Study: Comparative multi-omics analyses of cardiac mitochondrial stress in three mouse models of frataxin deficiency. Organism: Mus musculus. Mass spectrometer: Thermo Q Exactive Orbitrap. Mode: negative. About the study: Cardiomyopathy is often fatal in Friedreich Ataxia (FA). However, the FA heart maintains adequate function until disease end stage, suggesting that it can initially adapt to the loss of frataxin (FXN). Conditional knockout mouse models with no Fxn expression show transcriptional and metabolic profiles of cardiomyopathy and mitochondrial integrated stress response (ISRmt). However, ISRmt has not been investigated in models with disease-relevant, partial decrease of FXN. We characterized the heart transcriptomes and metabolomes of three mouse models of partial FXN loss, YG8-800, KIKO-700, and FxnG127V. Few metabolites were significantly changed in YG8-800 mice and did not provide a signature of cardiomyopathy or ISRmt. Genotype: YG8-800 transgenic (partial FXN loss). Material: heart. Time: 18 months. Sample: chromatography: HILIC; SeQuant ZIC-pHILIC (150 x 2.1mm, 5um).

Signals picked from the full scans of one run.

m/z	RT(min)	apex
184.073	10.90	9.3e4
142.998	10.90	8.6e4
71.014	10.90	7.0e4
139.007	10.90	6.4e4
154.993	10.90	5.7e4
140.919	10.90	4.9e4
184.986	10.90	4.4e4
128.010	10.90	3.9e4
118.969	10.90	3.8e4
311.038	10.90	3.3e4
148.061	10.92	3.6e5
324.123	10.92	1.6e5
152.996	10.92	1.5e5
132.946	10.92	1.5e5
187.072	10.92	1.4e5
188.093	10.92	1.1e5
96.987	10.92	8.4e4
252.942	10.92	8.4e4
346.071	10.92	8.3e4
112.015	10.92	6.4e4
193.024	10.92	6.1e4
286.070	10.92	5.0e4
172.062	10.92	4.3e4
165.031	10.92	3.9e4
140.012	10.94	3.9e5
343.091	10.94	3.2e5
306.076	10.94	2.4e5
877.157	10.94	2.0e5
72.009	10.94	2.0e5
125.001	10.94	1.5e5
142.009	10.94	1.4e5
345.088	10.94	1.3e5
558.064	10.94	1.1e5
183.006	10.94	8.0e4
282.065	10.94	6.9e4
164.035	10.94	6.8e4
250.093	10.94	6.5e4
105.032	10.94	6.1e4
272.007	10.94	5.0e4
83.014	10.94	4.2e4
318.076	10.96	3.0e5
421.035	10.96	1.9e5
327.087	10.96	1.4e5
170.024	10.96	1.4e5
273.101	10.96	1.3e5
190.036	10.96	1.0e5
299.025	10.96	8.2e4
678.096	10.96	7.4e4
162.041	10.96	7.3e4
209.067	10.96	6.3e4
172.021	10.96	6.0e4
218.049	10.96	5.7e4
170.082	10.96	4.3e4
203.056	10.96	3.9e4
293.099	10.96	3.9e4
191.011	10.96	3.5e4
161.009	10.98	3.6e5
80.917	10.98	3.5e5
78.919	10.98	3.3e5
85.029	10.98	1.9e5
214.996	10.98	1.8e5
179.020	10.98	1.1e5
269.014	10.98	1.1e5
159.066	10.98	9.8e4
389.039	10.98	9.6e4
332.059	10.98	8.9e4
389.144	10.98	8.5e4
189.077	10.98	8.3e4
387.041	10.98	7.7e4
136.964	10.98	7.1e4
173.045	10.98	6.9e4
348.087	10.98	6.7e4
214.012	10.98	6.3e4
196.986	10.98	4.4e4
259.093	10.98	4.4e4
155.010	10.98	4.4e4
100.961	10.98	4.2e4
169.050	10.98	3.4e4
102.028	10.98	3.4e4
294.993	11.00	2.4e5
198.008	11.00	1.6e5
561.112	11.00	1.6e5
837.198	11.00	1.3e5
132.868	11.00	9.9e4
293.997	11.00	5.7e4
174.096	11.00	4.7e4
187.061	11.00	4.5e4
241.217	11.00	2.9e4
99.009	11.02	3.2e5
299.103	11.02	1.8e5
343.082	11.02	1.7e5
254.882	11.02	1.2e5
232.047	11.02	1.1e5
252.884	11.02	1.0e5
349.184	11.02	9.2e4
390.982	11.02	8.3e4
175.086	11.02	8.2e4
144.006	11.02	5.5e4
139.040	11.02	3.1e4
471.070	11.04	3.7e5
